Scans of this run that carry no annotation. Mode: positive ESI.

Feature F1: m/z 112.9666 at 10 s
#Product m/z	Height
60.0443	1
62.9314	1
67.0541	2
70.9417	2
71.0492	2
71.9401	5
72.9370	100
79.0540	5
89.0019	1
96.0803	4

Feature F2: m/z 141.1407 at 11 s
#Product m/z	Height
56.9424	43
72.9370	15
74.9523	2
95.0856	2
97.9686	65
100.9566	2
108.9613	4
113.9635	100
126.9715	2
127.9791	2

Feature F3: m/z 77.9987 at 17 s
#Product m/z	Height
53.8285	3
56.9650	26
61.0108	38
61.2534	3
62.0184	3
62.9897	4
63.9978	100

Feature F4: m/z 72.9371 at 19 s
#Product m/z	Height
53.0091	10
55.0543	22
72.9371	100

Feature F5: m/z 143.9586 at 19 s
#Product m/z	Height
62.9292	4
84.9596	100
85.9453	5
97.1010	5
103.9554	38
104.0086	9
108.9614	6
121.9660	12
122.0190	8
126.9719	7

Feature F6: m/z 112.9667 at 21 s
#Product m/z	Height
56.9422	1
67.0541	2
69.0697	1
70.9417	4
71.9401	6
72.9370	100
79.0538	2
86.9527	1
90.9476	1
96.0805	2

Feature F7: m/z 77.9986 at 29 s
#Product m/z	Height
56.9651	38
61.0108	33
63.9978	100

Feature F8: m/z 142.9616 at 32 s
#Product m/z	Height
55.0545	5
56.9424	20
72.9370	16
83.0853	4
84.9596	100
97.1010	6
97.9687	22
100.9567	7
113.9635	59
114.9653	5

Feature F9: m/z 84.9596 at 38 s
#Product m/z	Height
56.9650	97
67.0542	35
70.0363	20
84.9596	100

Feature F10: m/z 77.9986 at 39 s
#Product m/z	Height
56.9650	46
61.0106	33
63.9978	100
64.1714	5
67.8627	5

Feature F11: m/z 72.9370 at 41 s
#Product m/z	Height
54.8231	19
55.0544	43
67.0170	20
67.0373	18
72.9370	100

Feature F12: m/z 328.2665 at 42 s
#Product m/z	Height
75.0259	44
98.9840	65
117.0729	4
172.8621	9
190.8721	39
208.8826	36
218.8672	58
236.8776	36
246.8619	100
264.8723	41

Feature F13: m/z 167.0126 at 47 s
#Product m/z	Height
73.0648	12
84.9596	100
105.9629	12
108.9614	5
111.0205	4
113.9403	5
124.9562	4
125.9644	5
126.9720	7
149.0235	5

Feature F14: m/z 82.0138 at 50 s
#Product m/z	Height
53.0188	14
58.9980	18
62.0239	67
67.0217	3
69.0316	7
71.0290	71
78.0368	17
79.0540	2
80.0342	2
82.0137	100

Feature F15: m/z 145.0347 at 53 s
#Product m/z	Height
68.9821	9
82.0136	20
84.9595	100
85.9629	3
86.9926	7
100.0242	3
104.0085	4
110.0085	73
122.0191	4
128.0190	18

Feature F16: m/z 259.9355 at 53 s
#Product m/z	Height
84.9596	63
129.0221	20
173.0483	100
191.0587	61
199.9413	41
200.9369	83
217.9522	32
218.9483	70
219.0536	74
219.8974	17

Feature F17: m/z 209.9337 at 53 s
#Product m/z	Height
56.9649	12
84.9596	100
85.9629	13
86.9556	13
125.9864	12
145.0179	27
149.0594	20
177.0552	13
191.0221	12
191.0726	10

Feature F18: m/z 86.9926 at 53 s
#Product m/z	Height
56.9650	100
61.0074	13
68.9821	3
70.0126	15
70.0650	2
70.9804	7
72.9370	2
79.0178	5
86.9927	2

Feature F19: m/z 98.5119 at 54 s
#Product m/z	Height
56.9650	100
61.0074	34
70.0125	41
70.9804	6
72.9370	6
77.0203	2
77.9986	2
79.0177	16
81.0698	4
86.0255	2

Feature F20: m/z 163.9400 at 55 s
#Product m/z	Height
72.9370	20
74.9527	24
82.0136	88
84.9595	100
90.9476	22
100.0242	22
101.9645	32
118.9424	39
145.0343	40
146.9963	19

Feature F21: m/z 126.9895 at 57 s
#Product m/z	Height
56.9650	5
68.9821	64
80.9926	6
82.0136	100
84.9596	75
86.9926	38
100.0242	19
101.0082	4
105.0032	4
110.0085	84

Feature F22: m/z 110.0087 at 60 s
#Product m/z	Height
56.9651	100
61.0075	70
67.0543	3
68.9822	4
70.0126	77
72.9369	14
76.0379	3
78.9988	5
79.0177	27

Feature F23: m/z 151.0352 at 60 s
#Product m/z	Height
68.9822	34
82.0137	53
83.0143	6
86.9926	15
100.0241	5
110.0086	100
111.0094	11
114.9875	20
128.0191	20
132.9980	6

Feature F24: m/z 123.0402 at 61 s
#Product m/z	Height
56.9650	24
61.0074	48
68.9821	100
69.9829	14
70.0125	55
79.0178	20
82.0137	27
86.9926	93
87.9932	13
105.0032	13

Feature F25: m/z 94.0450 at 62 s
#Product m/z	Height
53.0188	21
58.9979	14
62.0239	74
69.0316	11
71.0290	77
72.0277	10
78.0368	20
82.0136	100
83.0142	15
84.0112	11

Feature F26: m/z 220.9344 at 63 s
#Product m/z	Height
78.9969	13
84.9597	10
90.9766	40
102.0128	5
130.0078	100
131.0110	6
133.0369	12
146.0686	19
201.9738	9
202.9706	18

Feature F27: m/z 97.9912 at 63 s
#Product m/z	Height
56.9650	88
60.9866	9
61.0075	6
70.0125	10
72.9370	25
77.9986	11
78.9970	11
82.0286	100
87.0038	9
90.9476	9

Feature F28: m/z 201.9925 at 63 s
#Product m/z	Height
78.9969	26
84.9595	18
97.0072	6
99.9689	9
102.0128	10
113.9638	9
130.0077	100
137.9640	6
161.0116	18
175.0807	7

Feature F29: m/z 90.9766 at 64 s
#Product m/z	Height
53.0186	5
56.9650	100
61.0074	6
62.0239	18
70.0126	9
70.9803	4
71.0290	19
72.0807	4
72.9371	11
82.0136	29

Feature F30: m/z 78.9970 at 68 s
#Product m/z	Height
56.9650	100
58.5049	10
60.0444	2
60.9578	2
61.0109	8
62.0239	3
63.9979	21
65.5124	2
70.9803	6
71.0288	4

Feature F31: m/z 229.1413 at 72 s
#Product m/z	Height
69.0336	6
85.0283	7
97.0282	4
97.9692	4
105.0335	4
113.9633	6
141.9585	4
142.0865	4
163.9409	4
229.1414	100

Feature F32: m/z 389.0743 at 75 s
#Product m/z	Height
169.9655	22
199.9764	20
205.0682	32
206.0456	100
206.0712	26
207.0457	17
225.0546	18
237.0060	49
255.0157	26
389.0731	22

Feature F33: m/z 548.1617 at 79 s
#Product m/z	Height
104.1069	2
146.9729	3
184.0631	10
205.0686	8
206.0455	100
266.0091	9
267.0150	2
365.1037	27
366.1084	2
463.6795	2

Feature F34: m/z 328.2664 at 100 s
#Product m/z	Height
66.8944	3
72.0805	3
75.0260	73
80.0052	3
98.9841	100
154.0862	6
155.1128	4
211.1443	33
286.2198	6

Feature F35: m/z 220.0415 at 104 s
#Product m/z	Height
89.0594	14
105.0334	100
106.0366	10
130.0080	4
133.0334	3
134.9954	3
136.9310	14
149.9854	4
154.9414	4
162.0924	3

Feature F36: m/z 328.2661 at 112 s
#Product m/z	Height
75.0260	61
89.0412	4
93.0367	5
98.9841	100
113.9635	14
117.0728	7
181.9902	5
211.1441	6
286.2206	6
306.2253	4

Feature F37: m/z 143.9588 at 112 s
#Product m/z	Height
55.0544	5
84.9595	100
85.0282	4
97.1009	7
99.0439	4
103.9554	16
104.0084	6
121.9663	6
122.0191	6
126.9716	5

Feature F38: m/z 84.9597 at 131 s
#Product m/z	Height
56.9649	100
57.0336	14
67.0166	16
67.0543	33
84.9597	36

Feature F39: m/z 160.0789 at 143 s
#Product m/z	Height
56.9425	8
72.9370	15
75.0260	8
92.0525	6
97.9687	25
113.9636	100
118.0318	13
127.9791	5
133.0647	8
141.9585	13

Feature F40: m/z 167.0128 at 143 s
#Product m/z	Height
59.0492	4
73.0647	14
84.9596	100
105.9629	15
107.0855	5
111.0202	5
126.9721	5
142.9671	5
149.0238	8
149.0450	6

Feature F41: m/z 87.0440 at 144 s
#Product m/z	Height
56.9650	100
56.9981	1
61.0073	11
69.0334	5
70.0124	12
70.0651	32
70.9805	5
72.9366	2
79.0177	4
87.0439	71

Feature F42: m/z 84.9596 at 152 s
#Product m/z	Height
50.0096	12
56.9648	100
67.0540	31
80.0510	15
84.9594	22

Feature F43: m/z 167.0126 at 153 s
#Product m/z	Height
59.0493	5
73.0647	13
84.9596	100
105.9629	16
111.0207	5
125.9863	4
126.9718	6
142.9669	5
149.0234	8
149.0440	5

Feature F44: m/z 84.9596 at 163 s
#Product m/z	Height
53.9139	9
56.9650	100
67.0164	16
67.0540	11
84.9594	58

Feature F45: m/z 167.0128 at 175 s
#Product m/z	Height
59.0493	5
73.0648	14
84.9596	100
105.9628	17
107.0855	4
108.9614	5
111.0207	6
126.9720	5
149.0235	9
149.0449	5

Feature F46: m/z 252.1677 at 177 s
#Product m/z	Height
59.0491	7
68.9719	5
85.9879	6
105.0330	6
120.0568	100
149.0231	69
150.0269	11
163.0751	12
163.8953	6
194.9414	10

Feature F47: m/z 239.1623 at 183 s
#Product m/z	Height
59.0494	24
89.0598	3
91.0539	4
99.0435	3
105.0334	100
149.0594	4
162.9695	4
163.0753	57
193.0159	4
221.0827	5

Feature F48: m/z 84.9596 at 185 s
#Product m/z	Height
56.9650	100
57.0336	10
67.0166	12
67.0543	13
84.9593	47

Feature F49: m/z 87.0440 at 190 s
#Product m/z	Height
56.9650	100
59.0492	2
61.0073	12
69.0334	4
70.0126	12
70.0651	26
70.9806	5
72.9370	2
87.0439	69

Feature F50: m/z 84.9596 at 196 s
#Product m/z	Height
56.9650	100
57.0336	17
57.0699	7
67.0541	21
84.9595	37

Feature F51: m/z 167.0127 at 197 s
#Product m/z	Height
73.0647	12
84.9595	100
105.9628	14
108.9611	5
111.0203	5
125.9862	4
126.9717	6
142.9671	5
149.0230	7
149.0449	6

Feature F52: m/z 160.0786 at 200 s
#Product m/z	Height
56.9424	9
72.9370	14
75.0260	8
92.0524	7
97.9686	27
113.9635	100
118.0316	14
127.9792	6
133.0647	7
141.9584	11

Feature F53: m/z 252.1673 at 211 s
#Product m/z	Height
59.0493	7
101.0592	6
105.0335	8
120.0570	100
121.0602	11
134.1044	6
149.0232	71
150.0262	8
152.0470	8
163.0752	13

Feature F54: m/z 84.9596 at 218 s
#Product m/z	Height
56.9650	100
57.0336	12
67.0541	16
84.9596	52

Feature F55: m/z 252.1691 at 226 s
#Product m/z	Height
59.0493	11
105.0334	10
120.0569	100
121.0601	10
149.0231	65
152.0470	13
163.0755	11
166.1293	7
194.9407	9
241.8433	9

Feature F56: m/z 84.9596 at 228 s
#Product m/z	Height
56.9651	100
67.0166	18
67.0543	17
84.9595	50

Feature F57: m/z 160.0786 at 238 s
#Product m/z	Height
56.9424	8
72.9370	15
75.0260	10
92.0524	9
97.9686	22
113.9635	100
118.0317	15
127.9791	6
133.0646	7
141.9584	11

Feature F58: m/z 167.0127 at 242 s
#Product m/z	Height
73.0648	12
84.9596	100
105.9630	17
108.9610	5
113.9401	5
124.9561	4
126.9719	6
142.9662	5
149.0237	8
149.0448	5

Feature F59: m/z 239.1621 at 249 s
#Product m/z	Height
59.0493	31
82.9290	3
91.0539	4
103.0750	4
105.0334	100
137.0240	3
149.0593	5
163.0751	62
178.8009	3
221.0844	4

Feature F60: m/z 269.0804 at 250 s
#Product m/z	Height
80.0297	7
177.0909	83
178.0949	8
195.1013	100
196.1050	11
254.1539	7
269.0809	25

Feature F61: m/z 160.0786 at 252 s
#Product m/z	Height
56.9424	8
72.9370	15
75.0260	10
92.0525	7
97.9686	26
113.9635	100
118.0316	15
127.9792	6
133.0646	8
141.9583	12

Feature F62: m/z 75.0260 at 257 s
#Product m/z	Height
56.9649	100
57.0336	14
66.9531	10
75.0260	66

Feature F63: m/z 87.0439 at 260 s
#Product m/z	Height
56.9650	100
61.0073	12
69.0334	3
70.0126	17
70.0156	2
70.0651	32
70.9803	5
72.9369	4
79.0176	4
87.0439	69

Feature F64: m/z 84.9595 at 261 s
#Product m/z	Height
56.9651	100
67.0167	11
67.0541	21
73.9254	8
84.9595	59

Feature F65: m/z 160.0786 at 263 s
#Product m/z	Height
56.9424	7
72.9370	15
75.0260	11
92.0525	8
97.9686	24
113.9635	100
118.0317	16
127.9791	6
133.0647	8
141.9585	11

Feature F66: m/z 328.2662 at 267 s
#Product m/z	Height
65.9832	2
75.0260	72
80.0772	2
93.0364	5
98.9840	100
117.0728	5
129.9973	3
182.8895	3
246.8629	5
286.2193	6

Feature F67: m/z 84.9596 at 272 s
#Product m/z	Height
56.9650	100
67.0166	15
67.0544	36
80.0919	9
84.9596	55

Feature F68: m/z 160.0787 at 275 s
#Product m/z	Height
56.9424	6
72.9370	15
75.0260	10
92.0524	9
97.9687	21
113.9635	100
118.0317	15
127.9792	7
133.0645	7
141.9583	11

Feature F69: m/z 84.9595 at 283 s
#Product m/z	Height
56.9650	100
67.0163	7
67.0542	17
84.9594	61

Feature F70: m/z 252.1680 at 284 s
#Product m/z	Height
59.0492	11
105.0332	11
113.9637	7
120.0568	100
121.0596	12
130.9665	6
149.0231	73
150.0263	11
163.0753	9
194.9414	9

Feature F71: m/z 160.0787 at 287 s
#Product m/z	Height
56.9425	8
72.9371	15
75.0260	11
92.0525	9
97.9687	26
113.9637	100
118.0319	17
127.9793	5
133.0648	9
141.9586	11

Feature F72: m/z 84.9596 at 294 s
#Product m/z	Height
56.9649	100
62.0239	9
67.0541	26
84.9596	52

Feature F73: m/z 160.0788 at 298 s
#Product m/z	Height
56.9425	8
72.9371	14
75.0261	11
92.0525	10
97.9687	26
113.9637	100
118.0318	17
127.9791	5
133.0647	10
141.9586	12

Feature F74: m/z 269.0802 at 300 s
#Product m/z	Height
79.9838	6
84.0615	5
177.0907	46
178.0944	7
195.1016	100
196.1053	15
204.2303	7
235.9739	7
269.0813	12

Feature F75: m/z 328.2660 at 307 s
#Product m/z	Height
74.0862	2
75.0260	74
98.9840	100
117.0726	6
153.0704	2
191.2402	3
249.2906	3
286.2188	11
293.2126	3
324.0154	3

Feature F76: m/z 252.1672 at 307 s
#Product m/z	Height
59.0492	13
105.0332	11
120.0568	100
121.0600	11
149.0233	68
150.0259	13
152.0472	10
163.0753	29
193.9175	9
194.9409	10

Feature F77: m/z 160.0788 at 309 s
#Product m/z	Height
56.9424	8
72.9370	15
75.0260	11
92.0525	9
97.9686	27
113.9635	100
118.0317	19
127.9791	6
133.0645	8
141.9585	13

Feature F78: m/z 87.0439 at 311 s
#Product m/z	Height
56.9650	100
59.0491	2
61.0074	13
69.0335	4
70.0125	13
70.0650	29
70.9803	4
72.9368	4
79.0177	3
87.0439	73

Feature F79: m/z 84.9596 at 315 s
#Product m/z	Height
56.9650	100
57.0336	13
67.0543	23
80.0795	9
84.9595	46

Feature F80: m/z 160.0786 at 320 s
#Product m/z	Height
56.9424	8
72.9371	15
75.0260	12
92.0525	8
97.9687	24
113.9635	100
118.0317	18
127.9792	6
133.0646	9
141.9584	12

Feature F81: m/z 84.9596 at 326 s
#Product m/z	Height
56.9650	100
67.0542	16
70.9534	9
84.9594	47

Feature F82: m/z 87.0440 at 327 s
#Product m/z	Height
50.9322	1
56.9650	100
61.0073	11
69.0334	3
70.0123	11
70.0651	32
70.9802	2
72.9368	3
79.0175	2
87.0439	73

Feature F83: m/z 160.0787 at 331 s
#Product m/z	Height
56.9424	9
72.9370	15
75.0259	12
92.0524	9
97.9686	26
113.9635	100
118.0317	17
127.9790	6
133.0645	7
141.9584	12

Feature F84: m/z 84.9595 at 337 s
#Product m/z	Height
56.9650	100
57.0338	11
60.8954	8
67.0542	17
84.9596	55

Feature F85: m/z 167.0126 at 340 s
#Product m/z	Height
59.0494	5
73.0647	13
84.9596	100
105.9628	20
111.0204	6
124.9564	5
126.9716	6
142.9668	7
149.0239	7
149.0446	7

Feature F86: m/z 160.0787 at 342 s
#Product m/z	Height
56.9425	8
72.9371	15
75.0260	12
92.0525	8
97.9687	27
113.9636	100
118.0317	15
127.9791	5
133.0646	8
141.9584	12

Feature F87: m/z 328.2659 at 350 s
#Product m/z	Height
75.0260	62
76.0254	3
98.9840	100
117.0730	12
172.0818	3
187.1113	4
214.8985	4
246.8628	5
286.2202	14
304.2300	5

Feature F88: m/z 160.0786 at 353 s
#Product m/z	Height
56.9424	9
72.9370	15
75.0260	11
92.0525	10
97.9686	24
113.9635	100
118.0317	18
127.9792	6
133.0645	9
141.9583	11

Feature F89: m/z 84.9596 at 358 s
#Product m/z	Height
56.9648	100
67.0542	22
77.9718	13
84.9594	64

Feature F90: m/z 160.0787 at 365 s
#Product m/z	Height
56.9424	9
72.9370	15
75.0260	14
92.0525	10
97.9686	25
113.9636	100
118.0317	21
127.9793	5
133.0646	9
141.9585	11

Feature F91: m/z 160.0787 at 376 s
#Product m/z	Height
56.9425	9
72.9371	15
75.0260	16
92.0525	14
97.9687	28
113.9636	100
118.0317	24
127.9794	6
133.0648	9
141.9585	12

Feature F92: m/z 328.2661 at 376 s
#Product m/z	Height
67.0887	3
70.9779	3
75.0260	69
98.9841	100
117.0726	7
248.0348	3
249.2473	3
286.2197	5

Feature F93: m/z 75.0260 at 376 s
#Product m/z	Height
56.9650	100
57.0334	16
75.0260	78

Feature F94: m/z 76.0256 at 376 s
#Product m/z	Height
52.8162	5
56.9651	100
62.9899	6
67.1580	6
71.5829	6
73.7220	5

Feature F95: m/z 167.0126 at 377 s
#Product m/z	Height
59.0493	5
73.0647	16
84.9596	100
105.9629	14
111.0205	6
124.9563	7
126.9718	6
142.9665	7
149.0237	8
149.0448	6

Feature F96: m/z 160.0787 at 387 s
#Product m/z	Height
56.9424	9
72.9370	14
75.0260	16
92.0525	13
97.9686	24
113.9635	100
118.0316	24
127.9790	6
133.0646	9
141.9584	11

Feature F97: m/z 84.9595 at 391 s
#Product m/z	Height
56.9650	100
57.0336	10
67.0163	13
67.0540	49
84.9593	26

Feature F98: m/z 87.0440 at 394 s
#Product m/z	Height
56.9650	100
61.0074	7
68.0495	2
69.0334	3
70.0126	15
70.0651	32
70.9803	3
72.9369	3
79.0175	3
87.0440	58

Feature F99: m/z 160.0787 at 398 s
#Product m/z	Height
56.9424	9
72.9370	14
75.0260	18
92.0525	16
97.9686	28
113.9635	100
118.0317	28
127.9791	6
133.0646	8
141.9584	13

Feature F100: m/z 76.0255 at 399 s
#Product m/z	Height
50.0704	6
56.9650	100
57.8052	6
59.3082	5
63.3024	6
64.0105	5

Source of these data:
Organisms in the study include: Aspergillaceae sp., Meruliaceae sp.
MS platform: Q Exactive Plus
Run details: method: reverse phase LC-MS/MS, Q Exactive Plus; material: surface swab of wetted wood coupon (microbial growth); extract: ethanol swab extract
Data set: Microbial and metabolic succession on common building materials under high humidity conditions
